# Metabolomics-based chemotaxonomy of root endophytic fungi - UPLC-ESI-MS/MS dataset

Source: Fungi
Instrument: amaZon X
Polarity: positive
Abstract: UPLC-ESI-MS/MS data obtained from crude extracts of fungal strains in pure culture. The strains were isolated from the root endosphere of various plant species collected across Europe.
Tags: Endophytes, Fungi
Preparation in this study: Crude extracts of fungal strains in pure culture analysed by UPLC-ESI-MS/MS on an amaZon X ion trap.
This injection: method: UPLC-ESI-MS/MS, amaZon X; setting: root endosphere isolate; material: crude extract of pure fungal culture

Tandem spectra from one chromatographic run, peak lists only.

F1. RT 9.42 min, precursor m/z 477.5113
mz:
243.067; 257.092; 258.123; 319.186; 421.175; 422.226; 433.231; 439.221; 440.270; 441.238; 450.222; 457.245; 458.353; 459.282
Height:
299; 999; 143; 78; 71; 78; 174; 126; 83; 64; 67; 287; 482; 243

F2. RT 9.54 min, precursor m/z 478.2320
mz:
337.260; 338.264; 433.268; 460.244
Height:
999; 227; 79; 116

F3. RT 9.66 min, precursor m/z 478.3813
mz:
243.009; 257.056; 337.242; 338.279; 378.842; 380.013; 387.218; 433.214; 434.235; 435.252; 459.228; 460.237; 461.237; 465.163
Height:
65; 109; 999; 226; 136; 93; 63; 444; 137; 92; 212; 240; 207; 52

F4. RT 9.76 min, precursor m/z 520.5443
mz:
184.043; 502.326; 503.301; 504.421
Height:
426; 999; 242; 43

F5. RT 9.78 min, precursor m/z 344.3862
mz:
155.148; 172.955; 225.991; 244.949; 245.955; 282.269; 285.020; 297.804; 300.323; 301.318; 308.318; 309.325; 326.243; 327.280
Height:
55; 56; 46; 248; 77; 506; 117; 46; 999; 138; 120; 115; 419; 117

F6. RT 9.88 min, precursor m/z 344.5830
mz:
102.131; 120.133; 244.970; 282.274; 300.333; 301.321; 326.202
Height:
554; 999; 81; 53; 856; 176; 55

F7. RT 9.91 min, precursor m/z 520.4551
mz:
177.054; 184.071; 271.000; 273.033; 289.022; 431.253; 478.125; 483.230; 500.277; 501.249; 502.316; 503.092; 503.318; 504.335
Height:
155; 564; 134; 441; 129; 92; 119; 200; 95; 320; 999; 205; 198; 179

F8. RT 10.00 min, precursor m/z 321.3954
mz:
123.095; 159.128; 165.165; 179.165; 180.155; 187.204; 223.131; 235.180; 253.205; 257.173; 261.233; 265.143; 303.188; 304.193
Height:
129; 71; 61; 999; 110; 85; 67; 61; 78; 66; 82; 584; 636; 92

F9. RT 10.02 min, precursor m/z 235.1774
mz:
131.137; 147.084; 157.092; 159.091; 161.017; 173.077; 175.079; 176.080; 185.034; 189.143; 191.131; 193.053; 203.049; 207.070
Height:
181; 300; 455; 999; 140; 123; 572; 310; 381; 883; 659; 132; 798; 284

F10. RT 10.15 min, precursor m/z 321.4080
mz:
123.152; 145.074; 179.121; 219.083; 253.216; 265.126; 276.188; 276.940; 292.996; 293.807; 297.747; 302.168; 303.210; 304.280
Height:
296; 273; 999; 235; 225; 653; 248; 200; 165; 252; 515; 223; 824; 174

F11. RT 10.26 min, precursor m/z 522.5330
mz:
184.051; 185.031; 504.290; 505.337; 506.310
Height:
999; 125; 802; 279; 55

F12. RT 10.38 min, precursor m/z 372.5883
mz:
116.108; 117.118; 265.161; 282.269; 283.261; 300.273; 301.289; 336.336; 354.329; 355.382
Height:
694; 115; 50; 394; 67; 999; 179; 58; 349; 85
